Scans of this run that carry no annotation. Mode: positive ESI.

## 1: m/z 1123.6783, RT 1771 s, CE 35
863.4852, 3; 898.4612, 2; 948.5946, 2; 994.0081, 1; 994.6506, 6; 1037.5105, 4; 1061.6765, 2; 1065.5947, 100; 1095.5569, 3; 1105.6405, 24

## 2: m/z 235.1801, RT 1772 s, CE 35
86.0375, 100; 87.0510, 6

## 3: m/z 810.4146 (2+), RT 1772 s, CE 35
308.1386, 4; 665.8472, 8; 666.4493, 12; 679.7661, 40; 680.5571, 44; 722.5921, 21; 723.5454, 4; 727.9854, 6; 736.3730, 100; 737.0734, 72; 787.8476, 15; 788.5813, 12; 793.2201, 11; 794.0495, 3; 994.4339, 7; 1065.4469, 12; 1066.4019, 6; 1164.4514, 32; 1165.5183, 14; 1166.5538, 4; 1221.4556, 13; 1222.5149, 9

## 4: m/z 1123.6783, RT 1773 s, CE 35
863.4309, 3; 898.5759, 2; 948.6470, 1; 994.5662, 8; 1037.5688, 4; 1061.7192, 1; 1065.5696, 100; 1066.5458, 2; 1095.6333, 4; 1105.6279, 23

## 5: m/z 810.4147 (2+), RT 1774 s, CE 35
308.2727, 5; 456.1752, 4; 665.9345, 17; 666.6898, 7; 679.7674, 44; 680.4927, 44; 722.6355, 20; 728.1595, 7; 736.4011, 100; 737.0278, 76; 787.8091, 14; 788.4651, 15; 793.1308, 8; 794.0395, 5; 994.2955, 7; 995.3230, 4; 1065.4292, 13; 1066.5839, 6; 1164.4525, 27; 1165.5105, 18; 1221.5038, 13; 1222.5747, 7

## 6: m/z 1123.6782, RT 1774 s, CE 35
863.4764, 2; 898.6659, 2; 948.7603, 2; 994.5310, 8; 1037.6278, 4; 1061.6355, 1; 1065.5713, 100; 1066.5505, 1; 1095.5369, 3; 1105.5588, 25

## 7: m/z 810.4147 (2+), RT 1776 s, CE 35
308.1715, 4; 665.8785, 14; 666.6157, 11; 679.7405, 47; 680.5331, 43; 722.6450, 22; 728.1821, 8; 736.3942, 100; 737.0103, 83; 787.8388, 16; 788.5402, 14; 793.1582, 9; 794.1126, 4; 994.3669, 8; 995.4025, 4; 1065.4382, 13; 1066.4022, 8; 1164.5066, 30; 1165.4952, 18; 1166.5039, 5; 1221.5281, 15; 1222.5115, 8

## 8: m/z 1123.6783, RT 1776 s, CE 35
863.4087, 3; 898.6656, 1; 948.5636, 1; 994.5044, 8; 1037.6021, 4; 1061.7646, 1; 1065.5471, 100; 1066.3728, 2; 1095.6626, 3; 1105.6312, 24

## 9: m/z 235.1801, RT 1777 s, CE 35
86.0152, 100; 87.1283, 6

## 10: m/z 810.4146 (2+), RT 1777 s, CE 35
308.1196, 4; 666.0345, 25; 680.0368, 93; 680.9804, 12; 722.6491, 24; 727.5695, 9; 728.5750, 4; 736.3387, 100; 736.9819, 97; 787.8646, 19; 788.6210, 11; 793.2266, 9; 794.0180, 6; 994.4058, 6; 995.4828, 4; 1065.3230, 14; 1066.3669, 7; 1164.4751, 33; 1165.5249, 20; 1166.5951, 4; 1221.4954, 16; 1222.5176, 10

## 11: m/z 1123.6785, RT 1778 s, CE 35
863.5312, 2; 898.4879, 1; 948.5631, 1; 994.5034, 8; 1037.5988, 4; 1061.7424, 2; 1065.5393, 100; 1066.6049, 2; 1095.5334, 3; 1105.5889, 23

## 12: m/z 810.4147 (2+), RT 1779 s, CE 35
665.8610, 9; 666.5369, 7; 679.7784, 29; 680.4996, 25; 722.6611, 13; 727.6613, 2; 728.2935, 2; 736.5606, 100; 737.4370, 17; 788.0226, 18; 789.0478, 3; 793.1613, 6; 793.9578, 4; 994.4485, 5; 1065.4055, 8; 1066.4937, 5; 1164.5103, 19; 1165.5337, 10; 1166.5273, 4; 1221.5027, 9; 1222.4370, 5; 1358.6438, 2

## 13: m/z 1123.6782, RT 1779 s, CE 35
863.4933, 2; 898.6262, 2; 948.5891, 2; 994.6219, 7; 1037.6489, 4; 1061.7172, 1; 1065.5625, 100; 1066.6056, 2; 1095.5911, 4; 1105.6324, 23

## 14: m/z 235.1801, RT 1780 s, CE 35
86.0310, 100; 87.1152, 4

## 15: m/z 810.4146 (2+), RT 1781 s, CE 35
308.2106, 5; 665.8530, 16; 666.5555, 14; 680.0228, 94; 680.9911, 15; 722.4118, 12; 723.0685, 14; 727.6593, 8; 736.3066, 100; 736.9781, 91; 788.0552, 25; 789.0742, 5; 792.8093, 5; 793.6788, 16; 994.3953, 7; 1065.3665, 13; 1066.4486, 9; 1164.5261, 39; 1165.5164, 19; 1166.6254, 5; 1221.4856, 13; 1222.5127, 9

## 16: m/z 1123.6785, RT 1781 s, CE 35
863.6554, 2; 898.5822, 2; 948.5437, 1; 994.4934, 7; 1037.5569, 4; 1061.7505, 1; 1065.5811, 100; 1066.6105, 2; 1095.5948, 4; 1105.5719, 24

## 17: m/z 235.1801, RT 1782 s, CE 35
86.0493, 100; 87.0960, 5

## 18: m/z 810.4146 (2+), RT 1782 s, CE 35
308.1484, 4; 456.2048, 4; 666.0510, 22; 667.0053, 4; 679.8759, 58; 680.5573, 41; 722.4126, 12; 723.1191, 10; 727.7225, 8; 736.3474, 100; 737.0392, 83; 787.8572, 16; 788.6303, 16; 793.1870, 11; 794.0169, 6; 994.3677, 8; 1065.4181, 13; 1066.5188, 7; 1164.5782, 32; 1165.5311, 19; 1221.4827, 14; 1222.4194, 8

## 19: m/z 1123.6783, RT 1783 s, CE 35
863.4385, 3; 898.5220, 2; 948.6624, 1; 994.5289, 7; 1037.6071, 5; 1061.7640, 1; 1065.5762, 100; 1066.6160, 1; 1095.5419, 4; 1105.5898, 24

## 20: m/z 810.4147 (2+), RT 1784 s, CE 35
308.1486, 4; 665.8121, 9; 666.4956, 13; 679.8125, 57; 680.5615, 33; 722.4172, 12; 723.0930, 13; 728.0916, 8; 736.3603, 100; 737.0242, 68; 788.0812, 24; 789.0430, 5; 793.1523, 10; 794.0873, 6; 994.3889, 7; 1065.3655, 12; 1066.4009, 8; 1164.4619, 32; 1165.4926, 15; 1166.4417, 7; 1221.5269, 14; 1222.5005, 9

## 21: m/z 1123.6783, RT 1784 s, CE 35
863.4493, 2; 898.5345, 2; 948.6147, 1; 994.4855, 7; 1037.5513, 4; 1061.5635, 1; 1065.5814, 100; 1066.5874, 2; 1095.5962, 3; 1105.6091, 24

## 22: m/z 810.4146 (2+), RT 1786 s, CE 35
308.1852, 5; 456.2913, 4; 665.8320, 14; 666.6048, 12; 671.1699, 4; 679.8431, 61; 680.5758, 38; 722.3794, 14; 723.0891, 13; 728.3162, 10; 736.3524, 100; 737.0216, 81; 787.8297, 20; 788.5757, 15; 793.2228, 13; 994.3073, 8; 1065.4333, 14; 1066.4792, 5; 1164.5518, 32; 1165.5297, 18; 1221.5225, 14; 1222.4788, 11

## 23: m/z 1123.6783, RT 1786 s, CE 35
863.4717, 2; 898.4219, 2; 948.5704, 1; 994.5210, 7; 1037.5935, 5; 1061.7061, 1; 1065.5696, 100; 1066.7104, 2; 1095.6482, 4; 1105.5872, 25

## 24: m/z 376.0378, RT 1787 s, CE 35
307.9691, 100; 308.8748, 8

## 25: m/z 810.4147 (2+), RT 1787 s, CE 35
308.1568, 3; 666.1204, 15; 667.0124, 3; 680.0536, 54; 680.8890, 6; 722.3904, 7; 723.0380, 8; 727.5876, 4; 736.5247, 100; 737.4234, 15; 787.8330, 11; 788.5923, 9; 792.7697, 3; 793.5061, 9; 994.3422, 4; 1065.3965, 8; 1066.4856, 4; 1164.4769, 21; 1165.5461, 10; 1166.5623, 4; 1221.5187, 10; 1222.5002, 6

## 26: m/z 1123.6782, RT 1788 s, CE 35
863.5355, 3; 898.5179, 2; 948.6448, 2; 994.5405, 7; 1037.5836, 4; 1061.6222, 1; 1065.6171, 100; 1066.5356, 2; 1095.5818, 3; 1105.5735, 24

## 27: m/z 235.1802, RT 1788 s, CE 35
86.0420, 100; 87.1349, 6

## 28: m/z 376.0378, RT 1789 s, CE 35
307.9661, 100; 309.0167, 3

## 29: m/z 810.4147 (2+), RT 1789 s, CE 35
308.2312, 4; 665.8570, 13; 666.5726, 14; 679.7344, 51; 680.4452, 52; 722.3604, 13; 723.1536, 15; 727.6853, 11; 728.5528, 4; 736.2554, 100; 737.0279, 91; 788.0699, 30; 792.7623, 6; 793.4999, 9; 994.4404, 10; 1065.4329, 14; 1066.4734, 9; 1164.4131, 32; 1165.4578, 18; 1166.5167, 7; 1221.4893, 15; 1222.5190, 8

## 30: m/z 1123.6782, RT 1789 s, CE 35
863.4797, 2; 898.5624, 2; 948.5771, 1; 994.5950, 6; 1037.6250, 4; 1061.5975, 2; 1065.5604, 100; 1066.6346, 2; 1095.6913, 4; 1105.6313, 24

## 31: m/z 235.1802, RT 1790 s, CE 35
86.0462, 100; 87.0357, 5

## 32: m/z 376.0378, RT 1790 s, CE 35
307.9381, 100; 308.9950, 5

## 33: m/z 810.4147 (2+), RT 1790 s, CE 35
308.2680, 4; 666.0856, 19; 671.2382, 4; 680.0039, 91; 680.8997, 13; 722.7827, 26; 727.7539, 8; 736.3303, 100; 736.9738, 93; 788.1286, 28; 789.0161, 4; 793.4744, 12; 994.3978, 7; 995.3840, 4; 1065.3867, 15; 1066.5056, 6; 1163.9344, 4; 1164.5461, 28; 1165.4454, 18; 1166.3804, 6; 1221.4817, 14; 1222.4611, 11

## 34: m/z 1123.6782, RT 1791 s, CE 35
863.5793, 2; 898.5782, 2; 948.6294, 2; 994.4677, 7; 1037.5691, 4; 1061.6230, 1; 1065.5737, 100; 1066.6541, 2; 1095.7240, 4; 1105.6179, 24

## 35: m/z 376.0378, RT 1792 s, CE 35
307.9380, 100; 308.9479, 6

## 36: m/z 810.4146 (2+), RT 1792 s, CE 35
308.2031, 3; 665.8968, 7; 666.5197, 6; 679.8757, 31; 680.5588, 23; 722.5922, 13; 723.4225, 3; 727.6340, 5; 728.5402, 3; 736.5607, 100; 737.5137, 11; 788.2626, 16; 793.1633, 8; 793.9639, 2; 994.4793, 4; 1065.5046, 8; 1066.4670, 5; 1164.5039, 21; 1165.4990, 10; 1166.4614, 3; 1221.4680, 8; 1222.5293, 6

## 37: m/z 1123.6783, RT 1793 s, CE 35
863.4409, 3; 898.6212, 2; 948.7028, 1; 994.6069, 7; 1037.5964, 4; 1061.6647, 2; 1065.5587, 100; 1066.5848, 2; 1095.5588, 3; 1105.5808, 24

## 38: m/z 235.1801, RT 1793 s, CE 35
86.0250, 100; 87.0363, 5

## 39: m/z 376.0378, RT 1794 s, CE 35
307.9142, 100; 308.9729, 4

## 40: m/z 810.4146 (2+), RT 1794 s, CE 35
456.1095, 4; 666.1072, 21; 671.2593, 5; 679.7737, 45; 680.5563, 45; 722.5930, 17; 727.6711, 6; 728.3945, 4; 736.3355, 100; 737.0742, 79; 788.0726, 25; 792.9104, 5; 793.6079, 7; 994.3105, 7; 995.3779, 4; 1065.4189, 13; 1066.4382, 6; 1164.5198, 29; 1165.4724, 17; 1166.4866, 5; 1221.5613, 14; 1222.5122, 9

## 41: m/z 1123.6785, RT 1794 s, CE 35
863.3898, 3; 898.5118, 2; 948.5675, 2; 994.5242, 7; 1037.5881, 4; 1061.6250, 1; 1065.5449, 100; 1066.5469, 2; 1095.6144, 4; 1105.6123, 24

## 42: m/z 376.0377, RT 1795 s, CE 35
307.9037, 100; 309.0585, 6

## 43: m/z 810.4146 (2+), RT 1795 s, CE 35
308.1826, 3; 665.7997, 10; 666.5521, 10; 680.0108, 52; 681.0504, 6; 722.6086, 14; 727.6893, 5; 736.5210, 100; 737.3751, 20; 787.7949, 10; 788.5317, 11; 793.0742, 7; 793.9946, 3; 994.3762, 4; 1065.3433, 10; 1066.3956, 5; 1164.4712, 22; 1165.4941, 13; 1166.5436, 4; 1221.4663, 8; 1222.4761, 5; 1223.4402, 3

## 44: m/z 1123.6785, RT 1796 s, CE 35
863.5342, 2; 898.6475, 1; 948.6886, 1; 994.5770, 7; 1037.6289, 5; 1061.6953, 2; 1065.5295, 100; 1066.5803, 2; 1095.7283, 3; 1105.6299, 25

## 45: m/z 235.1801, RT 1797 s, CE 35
86.0258, 100; 87.0566, 5

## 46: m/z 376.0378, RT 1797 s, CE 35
307.9203, 100; 309.0009, 5

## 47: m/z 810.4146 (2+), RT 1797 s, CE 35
308.1890, 4; 665.8882, 11; 666.5347, 11; 679.8079, 44; 680.6149, 33; 722.6140, 18; 723.5085, 3; 728.1054, 5; 736.4413, 100; 737.1005, 53; 788.0796, 23; 789.0429, 4; 793.1535, 9; 793.9901, 3; 994.3879, 4; 1065.4836, 13; 1066.4460, 4; 1164.4486, 26; 1165.4641, 16; 1166.4799, 5; 1221.5312, 12; 1222.5994, 7

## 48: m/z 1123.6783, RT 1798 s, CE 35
863.5293, 2; 898.4912, 1; 948.5342, 1; 994.5370, 8; 1037.6051, 4; 1061.7456, 2; 1065.5552, 100; 1066.6365, 2; 1095.6825, 4; 1105.5980, 24

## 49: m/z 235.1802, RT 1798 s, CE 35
85.9954, 100; 87.0274, 5

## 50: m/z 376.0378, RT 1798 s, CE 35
307.9509, 100; 309.0449, 6

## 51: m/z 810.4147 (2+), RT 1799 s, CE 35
666.0887, 14; 666.9018, 2; 680.0450, 52; 681.0082, 8; 722.3104, 6; 723.0666, 11; 727.6187, 5; 736.5070, 100; 737.4222, 13; 780.3495, 3; 788.1043, 17; 788.9670, 4; 792.7267, 3; 793.5419, 6; 994.3322, 4; 1065.4082, 9; 1066.4229, 5; 1164.4827, 18; 1165.4650, 12; 1166.5225, 3; 1221.4805, 9; 1222.4756, 5

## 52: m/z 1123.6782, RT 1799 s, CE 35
863.4357, 2; 898.5471, 2; 948.5220, 1; 994.5000, 8; 1037.5647, 4; 1061.6378, 1; 1065.5757, 100; 1066.5879, 1; 1095.5435, 4; 1105.5890, 25

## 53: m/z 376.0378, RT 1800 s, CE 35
307.9811, 100; 308.9042, 7

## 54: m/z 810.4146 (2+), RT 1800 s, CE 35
308.2865, 2; 665.7520, 7; 666.5295, 8; 679.9957, 45; 680.9312, 7; 722.3663, 5; 723.0073, 7; 727.7590, 4; 735.8848, 2; 736.6530, 100; 788.0944, 14; 789.0233, 3; 793.1205, 7; 794.0422, 3; 994.4659, 4; 1065.4382, 7; 1066.4189, 5; 1164.4324, 17; 1165.5310, 9; 1166.5286, 2; 1221.4143, 9; 1222.5004, 5

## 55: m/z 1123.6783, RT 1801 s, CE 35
863.4093, 2; 898.6425, 2; 948.5305, 1; 994.5408, 8; 1037.5695, 4; 1061.5850, 1; 1065.5907, 100; 1066.5590, 2; 1095.5728, 3; 1105.6088, 24

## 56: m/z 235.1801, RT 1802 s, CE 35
86.0545, 100; 86.9998, 4

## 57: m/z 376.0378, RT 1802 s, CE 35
307.9272, 100; 308.9894, 6

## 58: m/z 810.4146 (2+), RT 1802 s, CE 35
308.2423, 3; 666.0665, 15; 666.9469, 3; 679.8159, 32; 680.4755, 26; 722.4155, 8; 723.1097, 7; 727.6476, 3; 736.5624, 100; 737.5145, 11; 787.8959, 11; 788.5369, 8; 793.0954, 6; 793.8972, 3; 994.3579, 4; 1065.4331, 8; 1066.4609, 4; 1164.4343, 17; 1165.5415, 11; 1166.5649, 3; 1221.4984, 8; 1222.5637, 7

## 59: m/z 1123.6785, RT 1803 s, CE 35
863.4340, 3; 898.4904, 1; 948.5562, 2; 994.5487, 8; 1037.5574, 4; 1061.6848, 1; 1065.5380, 100; 1066.5416, 2; 1095.5132, 3; 1105.5652, 23

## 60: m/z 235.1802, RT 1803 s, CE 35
86.0177, 100; 87.0145, 6

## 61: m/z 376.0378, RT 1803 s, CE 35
307.9283, 100; 308.9720, 4

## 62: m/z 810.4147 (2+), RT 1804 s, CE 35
308.2148, 5; 666.1081, 23; 671.5102, 4; 679.7783, 45; 680.5353, 45; 722.7429, 25; 727.4632, 5; 728.3964, 4; 736.3632, 100; 737.0696, 77; 787.8261, 19; 788.5394, 11; 793.1798, 12; 794.0683, 7; 994.3406, 5; 1065.4449, 12; 1066.4496, 6; 1164.4315, 31; 1165.5010, 19; 1166.5479, 5; 1221.4043, 13; 1222.5833, 9

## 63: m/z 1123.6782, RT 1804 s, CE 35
863.4056, 3; 898.4539, 2; 948.6064, 1; 994.4604, 7; 1037.6003, 4; 1061.6481, 2; 1065.5625, 100; 1066.6158, 2; 1095.5535, 3; 1105.5962, 23

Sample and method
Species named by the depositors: Cucurbita maxima
Instrument: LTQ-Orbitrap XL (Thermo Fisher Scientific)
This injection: organism: Cucurbita maxima; isolate: KDRI2022_SE67_CM0001; tissue: fruit; treatment: raw
Dataset: LC-MS analysis of boiled squash
Accession: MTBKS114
